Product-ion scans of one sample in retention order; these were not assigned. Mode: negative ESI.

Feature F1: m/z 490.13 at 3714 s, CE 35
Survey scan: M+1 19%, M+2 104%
Big peaks at m/z 454.230.
Small peaks at m/z 472.454,444.171,443.380,437.354,445.922,455.299,444.900,394.079,459.729,297.143,402.166,219.079,239.180.

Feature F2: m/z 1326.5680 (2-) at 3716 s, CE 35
Big peaks at m/z 1116.783,1225.340,1296.277.
Mid-size peaks at m/z 1265.229,1242.558,760.544,1652.378,1410.591,1309.120,1147.553,599.527,1195.035,1203.917,1107.556.

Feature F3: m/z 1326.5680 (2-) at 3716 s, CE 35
Big peaks at m/z 1225.017,1116.491.
Mid-size peaks at m/z 1242.652,1305.210,1194.721,1295.958,599.349,760.507,1015.298,1530.648,1892.455,1265.090,1086.115,1652.637.

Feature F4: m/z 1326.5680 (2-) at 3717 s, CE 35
Big peaks at m/z 1225.354,1116.873,1305.469,1265.326,1296.475,1226.144.
Mid-size peaks at m/z 760.496,1297.106,1242.435,1410.616,1117.757,1266.104,599.486,1752.545.

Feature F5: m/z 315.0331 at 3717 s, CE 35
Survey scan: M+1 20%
Big peaks at m/z 235.167.
Mid-size peaks at m/z 297.210.
Small peaks at m/z 236.074,271.219,296.334,270.158,225.254,253.287.

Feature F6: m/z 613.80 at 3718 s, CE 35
Big peaks at m/z 569.727,596.352,595.419,565.481,567.214,317.118.
Mid-size peaks at m/z 553.640,547.310,497.326,554.298,568.489,517.126,524.304,512.912.

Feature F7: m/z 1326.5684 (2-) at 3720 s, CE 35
Big peaks at m/z 1225.360,1116.681.
Mid-size peaks at m/z 1305.432,1296.744,1117.697,1242.551,1265.687,1410.550,1226.208,599.358,1243.684,1653.619,1295.959,1256.825.

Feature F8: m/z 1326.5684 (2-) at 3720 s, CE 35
Big peaks at m/z 1116.468,1225.155,1295.998.
Mid-size peaks at m/z 1242.409,1751.847,1265.387,1194.478,1652.447,760.610,1256.144,1548.947,1530.453,1026.724,1410.722.

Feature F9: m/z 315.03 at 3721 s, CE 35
Big peaks at m/z 235.102.
Small peaks at m/z 297.344,236.164,271.158,253.235,299.341,285.001,270.324.

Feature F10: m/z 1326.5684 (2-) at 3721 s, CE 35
Big peaks at m/z 1961.164,1225.757.
Mid-size peaks at m/z 1117.288,1296.631,1297.535,1118.036,1265.982,1216.731,1086.544,599.391,760.749,1305.864,1654.592,761.790.

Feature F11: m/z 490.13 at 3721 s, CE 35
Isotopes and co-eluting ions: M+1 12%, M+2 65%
Big peaks at m/z 454.186.
Mid-size peaks at m/z 452.265.
Small peaks at m/z 444.161,471.847,410.959,432.325,443.393,473.143,455.376,409.331,421.784,453.055,259.187,371.251.

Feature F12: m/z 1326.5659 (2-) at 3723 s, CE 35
Big peaks at m/z 1225.090,1305.167,1116.513.
Mid-size peaks at m/z 1296.159,760.659,1265.080,1410.279,1242.399,1184.579,1930.464,1287.216,1554.683,1216.077,1652.609.

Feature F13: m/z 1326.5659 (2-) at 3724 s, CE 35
Big peaks at m/z 1225.444,1116.892,1305.725,1296.558,1117.523,1265.869.
Mid-size peaks at m/z 1226.206,1653.145,1989.778,1893.601,599.354,1243.573,1297.312,760.478.

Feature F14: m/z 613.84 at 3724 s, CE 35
Big peaks at m/z 595.163,567.211,527.871,596.344.
Mid-size peaks at m/z 505.010,551.058,570.022,545.227,578.131,584.200,224.882,564.859,525.241,577.271.

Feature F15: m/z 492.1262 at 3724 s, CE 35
Big peaks at m/z 456.222,454.336.
Mid-size peaks at m/z 455.250,473.577.
Small peaks at m/z 474.361,432.118,220.205,396.087,397.255,389.339,420.173,462.235,456.962,401.410.

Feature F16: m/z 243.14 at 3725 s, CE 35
Big peaks at m/z 199.109,227.076,225.204,183.186.
Mid-size peaks at m/z 92.936,74.898,197.119.
Small peaks at m/z 207.062,225.921,128.938,181.215,215.273,199.983,201.819.

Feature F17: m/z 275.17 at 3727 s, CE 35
Big peaks at m/z 257.190.
Small peaks at m/z 259.226,231.180,229.004,217.108.

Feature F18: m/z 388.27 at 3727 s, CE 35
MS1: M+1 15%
Big peaks at m/z 352.160,350.176.
Mid-size peaks at m/z 370.304,353.341,371.135,293.024.
Small peaks at m/z 342.335,345.211,308.312,324.171,331.830,359.076,374.142,172.041.

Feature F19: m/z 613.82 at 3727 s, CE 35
Big peaks at m/z 567.836,579.158,517.049,577.413,539.019,542.606,524.040.
Mid-size peaks at m/z 598.947,487.301,528.407,578.032,481.094,545.935,508.137.

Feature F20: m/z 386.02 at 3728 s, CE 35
Big peaks at m/z 350.069.
Mid-size peaks at m/z 367.161.
Small peaks at m/z 368.248,342.230,341.278,351.140,257.241,369.076,325.141,304.154,347.972,306.156,315.132,327.080.

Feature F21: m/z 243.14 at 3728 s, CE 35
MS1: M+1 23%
Big peaks at m/z 227.179,225.211,199.066.
Mid-size peaks at m/z 183.125,92.882,197.225.
Small peaks at m/z 74.891,226.184,127.085,181.228,207.087,215.224,128.972,208.009.

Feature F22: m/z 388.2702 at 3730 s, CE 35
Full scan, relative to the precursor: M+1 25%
Big peaks at m/z 352.113,350.123.
Mid-size peaks at m/z 371.343,353.136.
Small peaks at m/z 345.196,351.160,161.034,369.682,179.878,300.151,320.141,334.313,359.782,289.033.

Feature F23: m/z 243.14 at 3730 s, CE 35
Big peaks at m/z 227.032,199.178,225.105,183.136.
Mid-size peaks at m/z 92.914,197.058.
Small peaks at m/z 202.760,225.968,128.829,215.104,228.858,185.169,126.843,162.944.

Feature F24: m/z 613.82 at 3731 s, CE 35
Big peaks at m/z 596.038,578.054,569.179,546.304,428.188,567.374,605.558,442.929,518.183,252.922,526.323.
Mid-size peaks at m/z 480.454,555.292,497.386.

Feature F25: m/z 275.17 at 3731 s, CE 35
Big peaks at m/z 257.146.
Small peaks at m/z 230.967,259.249.

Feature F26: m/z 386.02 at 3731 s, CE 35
Big peaks at m/z 350.149.
Mid-size peaks at m/z 367.314.
Small peaks at m/z 368.320,348.219,339.163,311.386,340.221,329.289,195.050,318.897,301.217,306.120,351.130,331.156.

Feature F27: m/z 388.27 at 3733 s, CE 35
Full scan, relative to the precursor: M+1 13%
Big peaks at m/z 352.044,350.163,370.338.
Mid-size peaks at m/z 371.299,351.178,353.350,342.053.
Small peaks at m/z 292.940,162.019,263.109,258.220,313.137,314.975,312.232.

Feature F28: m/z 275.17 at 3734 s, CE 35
Big peaks at m/z 257.250.
Small peaks at m/z 259.127,203.097,227.277,231.024,247.142.

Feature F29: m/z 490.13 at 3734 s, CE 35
Big peaks at m/z 454.135.
Small peaks at m/z 399.866,466.188,445.382,472.299,452.374,215.948,218.066,223.047,432.303,415.365,458.842,402.475,376.000.

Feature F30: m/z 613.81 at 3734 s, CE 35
Big peaks at m/z 567.223,596.027,291.208,603.933,467.396,553.278.
Mid-size peaks at m/z 536.898,493.413,494.930,582.986,576.688,542.420,386.859,544.945.

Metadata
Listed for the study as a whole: food metagenome, blank sample
Instrument: LTQ-FT (Thermo Fisher Scientific)
Sample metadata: food: Yogurt; organism: food metagenome
Data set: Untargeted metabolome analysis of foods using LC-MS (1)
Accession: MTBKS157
